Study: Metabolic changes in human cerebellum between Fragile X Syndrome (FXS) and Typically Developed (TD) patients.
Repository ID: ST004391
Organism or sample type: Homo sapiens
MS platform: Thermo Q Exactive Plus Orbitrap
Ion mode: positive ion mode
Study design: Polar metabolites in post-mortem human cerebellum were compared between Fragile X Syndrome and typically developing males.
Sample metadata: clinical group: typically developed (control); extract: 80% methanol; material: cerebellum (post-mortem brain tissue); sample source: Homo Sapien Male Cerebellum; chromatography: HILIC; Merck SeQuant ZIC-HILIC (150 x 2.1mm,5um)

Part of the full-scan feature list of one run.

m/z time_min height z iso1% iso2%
183.975 10.09 3.0e4 - - -
354.036 10.09 2.5e4 - - -
256.983 10.11 3.6e4 - - -
335.915 10.14 4.3e4 - - -
176.038 10.14 3.9e4 - - -
418.379 10.14 2.7e4 - - -
133.097 10.14 2.5e4 - - -
105.074 10.14 1.8e4 - - -
171.144 10.16 4.8e4 - - -
273.148 10.16 4.4e4 - - -
313.933 10.16 4.3e4 - - -
250.927 10.16 2.4e4 - - -
444.270 10.16 2.3e4 - - -
124.112 10.16 2.3e4 - - -
307.948 10.16 2.1e4 - - -
291.130 10.19 9.4e4 - - -
215.957 10.19 5.7e4 - - -
133.101 10.19 2.6e4 - - -
144.066 10.19 2.4e4 - - -
158.165 10.19 2.3e4 - - -
93.041 10.19 2.2e4 - - -
212.087 10.21 8.1e4 - - -
353.207 10.21 2.9e4 - - -
205.118 10.21 2.7e4 - - -
270.148 10.21 2.4e4 - - -
217.952 10.21 2.3e4 - - -
796.540 10.21 2.1e4 - - -
432.368 10.21 2.0e4 - - -
364.065 10.24 8.8e4 - - -
124.087 10.24 4.3e4 - - -
237.939 10.24 3.7e4 - - -
188.176 10.24 3.6e4 - - -
153.102 10.24 2.9e4 - - -
156.158 10.24 2.4e4 - - -
166.123 10.24 2.3e4 - - -
134.081 10.26 5.1e4 - - -
274.014 10.26 3.8e4 - - -
105.045 10.26 2.9e4 - - -
213.148 10.26 2.4e4 - - -
159.157 10.26 2.2e4 - - -
126.055 10.26 2.1e4 - - -
147.055 10.29 3.3e4 - - -
210.197 10.29 2.9e4 - - -
664.807 10.29 2.6e4 - - -
155.997 10.29 2.5e4 - - -
202.144 10.29 2.4e4 - - -
235.913 10.29 2.0e4 - - -
158.983 10.29 1.9e4 - - -
261.037 10.31 1.2e5 - - -
308.127 10.31 5.6e4 - - -
319.113 10.31 2.5e4 - - -
141.102 10.31 2.5e4 - - -
253.180 10.31 2.1e4 - - -
128.143 10.31 1.9e4 - - -
283.019 10.33 1.3e5 - - -
225.016 10.33 5.2e4 - - -
306.094 10.33 4.8e4 - - -
278.063 10.33 4.3e4 - - -
140.082 10.33 4.3e4 - - -
127.039 10.33 3.9e4 - - -
294.206 10.33 2.6e4 - - -
175.144 10.36 2.6e5 1 9 -
243.026 10.36 3.5e4 - - -
760.220 10.36 3.1e4 - - -
222.962 10.36 2.6e4 - - -
158.991 10.36 2.4e4 - - -
253.216 10.36 2.0e4 - - -
255.195 10.36 1.9e4 - - -
212.105 10.38 5.6e4 - - -
98.985 10.38 5.2e4 - - -
336.311 10.38 2.3e4 - - -
187.097 10.38 2.2e4 - - -
124.059 10.38 1.9e4 - - -
483.015 10.41 2.5e5 1 17 47
427.095 10.41 1.3e5 - - -
228.123 10.41 3.5e4 - - -
366.151 10.43 2.4e5 - - -
404.203 10.43 2.8e4 - - -
532.439 10.43 2.7e4 - - -
100.040 10.43 2.6e4 - - -
125.082 10.43 2.6e4 - - -
685.203 10.43 2.0e4 - - -
198.149 10.43 1.8e4 - - -
76.076 10.46 2.5e5 - - -
84.045 10.46 1.9e5 - - -
287.087 10.46 1.5e5 - - -
349.062 10.46 1.1e5 - - -
538.168 10.46 1.1e5 - - -
426.172 10.46 1.1e5 - - -
447.039 10.46 6.7e4 - - -
158.045 10.46 6.2e4 - - -
711.791 10.46 5.6e4 - - -
297.048 10.46 5.5e4 - - -
269.077 10.46 5.4e4 - - -
263.087 10.46 5.3e4 - - -
241.082 10.46 4.6e4 - - -
393.198 10.46 3.0e4 - - -
125.107 10.46 2.7e4 - - -
184.133 10.46 1.9e4 - - -
277.103 10.48 2.5e5 - - -
